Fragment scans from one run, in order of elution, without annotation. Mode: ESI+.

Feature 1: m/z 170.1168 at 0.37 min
125.093 999
152.055 600
55.052 331
153.082 201
142.110 194
129.040 184
128.039 92

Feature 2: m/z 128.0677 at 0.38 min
128.060 999

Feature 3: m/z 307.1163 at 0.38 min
307.116 999
230.100 511
128.067 220
225.105 27

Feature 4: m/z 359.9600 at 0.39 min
307.116 999
230.109 369
230.091 322
277.954 226
225.108 191
104.995 187
128.066 165
262.985 118
247.096 86

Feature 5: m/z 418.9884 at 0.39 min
307.115 999
269.000 441
307.145 283
277.956 282
230.097 275
254.981 240
187.001 206
104.993 132
360.205 122
359.960 122
307.176 113
307.198 113
194.115 90
128.955 49

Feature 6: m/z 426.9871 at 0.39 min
344.983 999
262.982 699
307.116 583
426.990 250
186.994 222
230.097 201
359.962 185
277.956 139
164.920 119
268.997 114
104.993 108
163.073 86
225.103 83
345.014 81
254.980 79
418.989 48
409.153 47
323.030 42

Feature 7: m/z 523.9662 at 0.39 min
344.984 999
262.980 757
307.114 413
426.987 316
359.959 166
277.955 149
268.996 139
230.099 130
186.994 98
427.129 68
254.976 60
225.111 53

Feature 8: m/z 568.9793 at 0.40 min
344.983 999
262.981 943
307.113 420
359.960 317
426.989 220
186.995 201
268.995 181
277.958 137
230.100 103
427.231 98
255.057 86
433.022 84
307.186 71
307.138 59
418.977 55
307.162 47
164.919 43
404.917 41

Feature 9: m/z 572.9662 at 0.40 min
344.983 999
262.981 918
307.117 382
426.990 225
359.958 194
186.994 185
523.969 152
277.951 143
322.911 139
254.981 123
268.996 116
307.162 103
323.048 99
569.293 97
230.101 67
128.952 54
359.986 42

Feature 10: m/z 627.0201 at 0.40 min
344.983 999
262.981 849
307.114 510
186.994 290
269.000 272
359.960 234
277.956 212
307.133 191
569.301 148
135.001 132
299.010 112
230.099 112
426.990 94
244.947 91
545.023 73
465.131 67
350.999 65
426.977 64

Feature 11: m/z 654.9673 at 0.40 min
344.985 999
262.982 483
268.998 256
307.116 252
186.995 229
463.013 203
277.954 193
307.154 174
322.910 155
359.959 126
135.001 124
164.918 98
426.995 95
299.006 92
230.098 89
217.006 69
244.957 67
408.968 61

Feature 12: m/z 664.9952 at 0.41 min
344.984 999
262.982 748
299.010 424
307.115 372
359.955 327
268.999 298
186.995 201
277.955 149
230.103 135
627.016 128
463.014 124
583.203 123
568.975 122
128.952 116
426.985 105
404.915 103
627.050 96
569.186 91

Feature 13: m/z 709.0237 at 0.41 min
344.983 999
268.996 701
262.981 666
359.961 335
299.008 328
307.116 270
186.995 267
426.986 234
333.007 200
345.014 178
665.003 159
135.002 156
486.906 151
463.012 147
277.953 133
572.969 131
569.302 130
419.182 112

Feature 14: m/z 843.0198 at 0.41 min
344.983 999
269.001 399
262.986 383
591.003 345
463.003 326
545.012 309
186.997 259
307.113 246
515.003 172
509.007 171
627.029 142
508.985 128
433.007 118
427.159 117
368.944 109
299.007 98
427.003 78
422.109 78

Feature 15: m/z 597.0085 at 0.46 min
269.000 999
186.995 460
433.245 454
344.987 305
388.179 238
409.161 198
433.004 104
351.153 101
432.238 65
351.025 62
508.987 56

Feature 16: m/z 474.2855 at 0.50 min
88.113 999
445.231 886
474.281 796
432.235 497
387.178 247
88.076 48

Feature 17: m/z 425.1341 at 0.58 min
415.211 999
425.135 880
119.084 172
135.080 169
389.190 111
389.248 69
133.063 61
369.181 44
389.172 43

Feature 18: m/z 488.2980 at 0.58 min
425.136 999
415.211 571
102.128 351
488.301 175
389.189 131
425.170 51
74.098 46
389.248 42

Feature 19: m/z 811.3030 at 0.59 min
425.135 999
415.211 256
488.299 202
811.299 64

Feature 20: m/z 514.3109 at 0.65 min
473.265 999
437.192 620
415.208 237
514.309 102
432.238 101
445.235 80
409.157 56
387.178 43

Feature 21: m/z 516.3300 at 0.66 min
473.262 999
437.192 522
415.212 249
514.316 131
516.328 114
102.128 102
432.233 95
445.229 69
387.179 54

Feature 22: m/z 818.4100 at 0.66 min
473.262 999
437.192 668
415.211 553
432.238 216
514.314 166
516.333 140
387.178 138
119.084 115
409.156 79
445.232 75
404.206 54

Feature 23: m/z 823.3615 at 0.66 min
437.193 999
473.264 685
415.208 505
432.237 185
514.315 163
409.158 159
387.178 149
516.328 137
823.366 135
818.404 79
445.232 62

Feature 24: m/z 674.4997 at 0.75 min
415.210 999
674.502 745
657.475 120
175.133 54
281.137 53

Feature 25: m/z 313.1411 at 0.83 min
246.077 999
302.138 916
149.020 331
274.107 294
200.076 153
200.066 101
234.066 62
205.082 58
204.078 58
129.072 50
267.155 50
128.062 46
215.037 45
192.015 42
91.055 42

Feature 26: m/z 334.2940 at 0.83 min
334.295 999
246.076 426
302.141 402
274.106 271
242.247 206
149.022 149
286.271 130
200.066 82
132.103 75
313.145 71
228.058 54
191.079 43
301.059 39
313.258 32
299.086 31
296.184 31
215.032 26
202.088 25

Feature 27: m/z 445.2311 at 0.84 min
437.191 999
334.294 699
59.063 160
302.137 155
246.073 135
242.247 128
286.274 125
274.105 79
445.232 60
292.988 51

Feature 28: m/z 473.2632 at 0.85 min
437.191 999
334.296 757
59.063 352
302.140 169
246.078 167
242.248 138
445.236 102
473.267 92
274.105 58

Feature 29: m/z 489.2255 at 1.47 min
489.228 999
369.166 252
119.049 72
105.068 60
143.082 17

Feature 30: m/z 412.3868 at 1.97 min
59.062 999
412.384 644
228.198 76
352.324 58
395.262 46

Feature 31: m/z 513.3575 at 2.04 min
510.354 999
184.073 927
513.362 406
492.343 219
327.288 86
125.000 59

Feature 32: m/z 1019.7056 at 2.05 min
1019.701 999
532.336 158
510.354 139
473.263 105
327.288 9
613.451 9
492.343 8
184.072 7

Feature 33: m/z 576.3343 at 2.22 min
576.331 999
531.273 671
119.085 288
263.127 140
397.200 104
133.064 88
411.180 62
307.117 36

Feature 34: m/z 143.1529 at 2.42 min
143.154 999
59.065 384
125.108 150
60.046 42
101.108 36
84.081 33
60.054 28

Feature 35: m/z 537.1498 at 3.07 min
371.100 999
355.068 858
223.062 340
303.021 220
373.082 195
299.059 175
285.008 128

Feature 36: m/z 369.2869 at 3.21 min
351.307 999
327.288 260
369.288 139

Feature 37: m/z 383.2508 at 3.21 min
351.307 999
327.289 278
369.288 216
327.073 100
369.326 47

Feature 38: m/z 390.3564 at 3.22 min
351.307 999
327.287 344
369.286 301
383.330 212
327.077 42

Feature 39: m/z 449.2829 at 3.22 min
351.307 999
327.288 277
367.283 237
369.289 226
59.063 175
383.328 174
390.360 84
449.282 65
389.271 48

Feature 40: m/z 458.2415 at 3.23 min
351.307 999
327.289 467
367.282 318
390.356 265
369.285 261
458.248 147
383.328 116
449.285 106
389.266 102
449.331 92
449.267 78
369.309 72
390.271 55
327.079 53
342.193 44

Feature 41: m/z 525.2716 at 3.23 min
351.307 999
327.291 540
465.244 415
367.279 407
369.286 330
458.238 201
205.997 184
389.267 165
342.195 143
383.330 142
449.278 130
449.330 99
525.278 93
458.257 88
213.003 81
360.207 76
390.362 67
383.253 58

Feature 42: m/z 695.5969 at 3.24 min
351.307 999
695.600 174
465.251 138
458.242 53
367.280 53
327.287 51
525.274 40

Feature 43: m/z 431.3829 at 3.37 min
149.023 999
391.283 320
167.033 206
279.157 112
191.069 104
209.079 94
236.161 42
250.179 41

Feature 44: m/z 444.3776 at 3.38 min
391.283 999
149.023 933
436.340 498
279.157 310
59.063 238
209.081 202
167.033 194
431.377 127
191.070 124
328.219 85
250.181 78
346.234 59
431.273 53
236.163 49

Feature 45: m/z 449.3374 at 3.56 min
149.023 999
59.063 398
391.282 319
167.034 124
449.336 106
279.158 87
209.080 67
191.070 52

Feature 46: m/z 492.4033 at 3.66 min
102.128 999
393.290 677
149.023 559
492.401 540
150.026 432
475.294 384
363.172 332
151.028 299
307.108 169
419.231 146
210.085 145
167.033 121
168.037 117
192.074 109
209.079 99
251.048 96
169.038 91
281.163 83

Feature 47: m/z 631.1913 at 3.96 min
373.097 999
631.190 962
357.066 693
374.098 631
372.100 611
356.068 450
371.100 432
358.068 410
447.117 334
355.069 318
225.059 252
223.062 248
448.118 243
299.062 209
361.026 188
301.059 174
224.064 153
300.063 132

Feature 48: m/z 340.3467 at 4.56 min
340.347 999
57.077 177
323.323 176
55.057 169
140.114 155
149.131 143
337.098 120
122.105 108
337.112 108
337.161 108
137.123 92
125.128 88
72.090 83
69.072 81
163.149 75
81.072 70
238.156 60
58.076 55

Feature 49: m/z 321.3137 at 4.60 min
321.314 999
135.113 206
123.123 118
123.114 39
95.088 35

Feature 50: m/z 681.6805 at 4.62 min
338.341 999
344.349 329
321.314 134
303.304 78
681.680 67

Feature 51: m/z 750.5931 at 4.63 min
413.266 999
344.350 383
338.341 333
750.599 148
681.682 106
321.316 53

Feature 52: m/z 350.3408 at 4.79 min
350.338 999
279.093 699
149.023 524
195.017 423
219.055 420
177.043 357
195.054 286
237.097 185
149.037 173
237.068 169
219.092 139
177.005 91
279.072 88
235.053 78
279.145 78
205.085 77
173.053 67
209.080 55

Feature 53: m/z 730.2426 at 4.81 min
413.264 999
730.242 821
449.337 103
301.139 75
350.340 75
464.376 70
371.100 42

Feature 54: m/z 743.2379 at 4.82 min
730.240 999
413.264 602
743.238 323
59.063 216
350.340 51
464.371 40

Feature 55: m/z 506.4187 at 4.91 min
149.023 999
419.312 473
88.113 354
275.164 165
191.067 156
506.422 126
293.176 123
261.114 105
209.081 90
167.035 88
88.125 61

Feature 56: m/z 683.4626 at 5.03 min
625.407 999
670.463 720
683.463 434
642.431 295
59.062 132
505.349 115
449.332 64
519.331 47

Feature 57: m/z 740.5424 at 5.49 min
711.489 999
653.438 769
740.542 473
670.463 377
533.380 120
515.372 65
413.326 57

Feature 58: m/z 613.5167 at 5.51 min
613.513 999
327.287 163
366.370 119
356.071 24
279.090 24
349.344 21
299.060 21
203.180 21
300.062 19
133.101 18
223.063 16
349.283 16
355.071 15
119.088 14
297.086 13
366.138 12
253.254 11
143.083 9

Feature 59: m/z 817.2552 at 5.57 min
804.258 999
817.255 746
59.063 127

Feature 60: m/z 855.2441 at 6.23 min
786.522 999
579.531 502
764.538 132
207.997 84

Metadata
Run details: run type: pooled QC
Study: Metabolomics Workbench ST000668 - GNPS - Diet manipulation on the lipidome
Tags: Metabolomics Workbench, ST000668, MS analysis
